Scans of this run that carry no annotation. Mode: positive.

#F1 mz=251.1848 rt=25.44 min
Mass | Relative
58.8921 | 999
235.1611 | 656
196.1261 | 546
56.9310 | 541
59.9061 | 351
224.0440 | 231
150.0271 | 181
206.1801 | 174
95.1270 | 154
234.2131 | 144

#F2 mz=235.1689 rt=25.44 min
Mass | Relative
58.9260 | 999
56.9190 | 957
109.0860 | 871
95.0750 | 864
220.0150 | 782
111.0581 | 773
148.9800 | 695
121.1640 | 664
135.0700 | 649
137.0080 | 546

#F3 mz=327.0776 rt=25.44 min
Mass | Relative
239.1051 | 999
221.0470 | 737
225.0340 | 290
98.9880 | 247
56.9201 | 148
91.0240 | 85
73.0730 | 71
154.0200 | 70
229.9841 | 58
232.9740 | 52

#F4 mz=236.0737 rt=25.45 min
Mass | Relative
219.0640 | 999
141.0271 | 608
56.9561 | 434
95.0581 | 432
180.0491 | 326
57.9630 | 118
179.0101 | 110
105.0480 | 95
55.9450 | 91
104.0231 | 83

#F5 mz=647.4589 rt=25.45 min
Mass | Relative
591.4210 | 999
535.3311 | 400
441.2230 | 58
184.0520 | 44
592.1691 | 37
479.1841 | 28
385.2850 | 28
255.0131 | 24
611.5031 | 23

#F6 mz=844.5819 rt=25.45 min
Mass | Relative
184.0930 | 999
661.6670 | 406
785.5950 | 119
147.0140 | 113
86.0571 | 106
264.3110 | 106
639.5831 | 50
125.0340 | 23

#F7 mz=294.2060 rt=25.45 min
Mass | Relative
221.1001 | 999
161.0470 | 494
56.9440 | 311
203.1770 | 281
165.0070 | 163
175.1070 | 145
123.0410 | 92
157.0180 | 76
179.0990 | 73
124.0550 | 69

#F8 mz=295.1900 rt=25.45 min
Mass | Relative
225.0901 | 999
90.9781 | 199
73.0090 | 195
227.0030 | 165
56.9950 | 86
295.1900 | 54
221.1390 | 44
123.1381 | 29
95.0950 | 27
277.1290 | 25

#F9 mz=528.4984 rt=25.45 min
Mass | Relative
102.0571 | 999
184.1020 | 672
181.0130 | 395
469.3130 | 288
124.9801 | 155
85.1220 | 123
510.3470 | 120
472.3671 | 99
163.0250 | 77
71.0600 | 67

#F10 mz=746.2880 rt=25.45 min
Mass | Relative
385.2660 | 999
364.3020 | 287
184.0280 | 148
279.2950 | 60
91.1031 | 60
95.1290 | 60
185.0571 | 54
81.0461 | 48
67.0670 | 45
79.0400 | 43

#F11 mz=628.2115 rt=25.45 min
Mass | Relative
341.2621 | 999
225.0440 | 966
299.0140 | 777
223.1320 | 719
95.0951 | 718
355.0981 | 688
342.2010 | 558
71.0300 | 388
373.1761 | 369
66.9711 | 335

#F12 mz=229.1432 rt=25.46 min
Mass | Relative
100.0851 | 999
54.9940 | 240
69.0630 | 203
114.0580 | 148
108.0390 | 129
150.9881 | 109
88.0880 | 108
83.0440 | 105
114.9870 | 103
56.9131 | 94

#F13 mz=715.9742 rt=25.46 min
Mass | Relative
384.7250 | 999
426.8500 | 801
468.8790 | 735
510.9101 | 704
606.0090 | 601
575.4921 | 454
542.9560 | 307
591.8721 | 284
483.8311 | 280
578.7860 | 278

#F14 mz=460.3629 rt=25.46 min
Mass | Relative
384.3000 | 999
167.0780 | 678
301.0740 | 557
149.0740 | 495
241.1481 | 486
225.0860 | 424
159.0030 | 415
73.0670 | 388
299.8260 | 313
298.9710 | 305

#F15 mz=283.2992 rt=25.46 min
Mass | Relative
142.0220 | 999
88.0891 | 406
54.8991 | 124
56.9921 | 26

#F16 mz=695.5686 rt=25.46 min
Mass | Relative
184.0630 | 999
185.0770 | 464
186.1010 | 409
187.0310 | 62
86.0490 | 39
571.4581 | 31
583.1900 | 24

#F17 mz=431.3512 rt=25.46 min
Mass | Relative
167.0100 | 999
360.9880 | 512
165.0560 | 397
207.1050 | 296
166.0500 | 236
150.9950 | 207
71.0220 | 177
56.8930 | 174
217.1950 | 148
193.1931 | 148

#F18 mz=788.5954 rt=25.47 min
Mass | Relative
184.0421 | 999
185.0240 | 436
186.0800 | 406
729.5450 | 247
605.6130 | 115
187.0831 | 103
146.9621 | 86
279.2701 | 27
87.0540 | 25

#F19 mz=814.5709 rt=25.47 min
Mass | Relative
184.0571 | 999
757.4771 | 211
633.5480 | 124
86.1001 | 97
146.9471 | 80
756.5420 | 22

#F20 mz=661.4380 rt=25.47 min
Mass | Relative
605.4030 | 999
315.2950 | 256
549.3571 | 200
314.3160 | 95
493.3500 | 41

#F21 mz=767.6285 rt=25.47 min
Mass | Relative
184.0161 | 999
185.0621 | 247
186.1290 | 99
86.1161 | 50
125.0471 | 23

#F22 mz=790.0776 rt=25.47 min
Mass | Relative
184.0470 | 999
388.9630 | 156
731.5100 | 137
495.0441 | 113
649.6570 | 89
477.1451 | 74
773.3140 | 65
607.5480 | 65
294.1181 | 61
185.1360 | 37

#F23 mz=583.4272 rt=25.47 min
Mass | Relative
527.3730 | 999
471.3490 | 891
415.3760 | 78
279.2010 | 73
476.4951 | 63
375.8071 | 61
334.7090 | 59
95.0480 | 55
565.4051 | 54
216.0800 | 53

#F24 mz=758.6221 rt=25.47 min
Mass | Relative
184.1630 | 999
185.0190 | 419
186.0361 | 153

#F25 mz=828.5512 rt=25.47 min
Mass | Relative
184.0090 | 999
645.5590 | 361
769.5421 | 109
185.1010 | 106
86.0770 | 106
146.9780 | 70
623.5071 | 55
828.5550 | 42
125.0801 | 23

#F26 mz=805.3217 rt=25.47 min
Mass | Relative
184.0820 | 999
623.5870 | 509
747.5920 | 195
146.9861 | 155
86.1171 | 113
601.5720 | 103
313.2930 | 26
623.1561 | 20
125.0601 | 20

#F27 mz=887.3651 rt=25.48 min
Mass | Relative
183.9890 | 999
528.3650 | 318
341.3570 | 223
627.5670 | 216
86.0630 | 190
185.0660 | 126
479.4220 | 114
478.3170 | 111
286.9340 | 88
497.2300 | 75

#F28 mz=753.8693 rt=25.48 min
Mass | Relative
183.8770 | 999
482.3530 | 117
570.6030 | 54
464.3740 | 51
511.4840 | 49
125.9980 | 31

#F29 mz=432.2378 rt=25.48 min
Mass | Relative
119.0800 | 999
98.9090 | 622
85.1131 | 619
148.9960 | 546
120.0860 | 525
71.0320 | 480
57.0320 | 415
167.0230 | 367
135.0570 | 268
191.1020 | 196

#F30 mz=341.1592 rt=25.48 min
Mass | Relative
73.0361 | 999
91.0940 | 877
99.0250 | 720
325.0540 | 248
56.9831 | 225
54.9851 | 141
81.0991 | 88
71.0760 | 75
324.6701 | 64
83.0930 | 59

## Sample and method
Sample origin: Homo sapiens
Mass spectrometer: Orbitrap Eclipse
Method: MS/MS in quadrupole linear ion trap
Material: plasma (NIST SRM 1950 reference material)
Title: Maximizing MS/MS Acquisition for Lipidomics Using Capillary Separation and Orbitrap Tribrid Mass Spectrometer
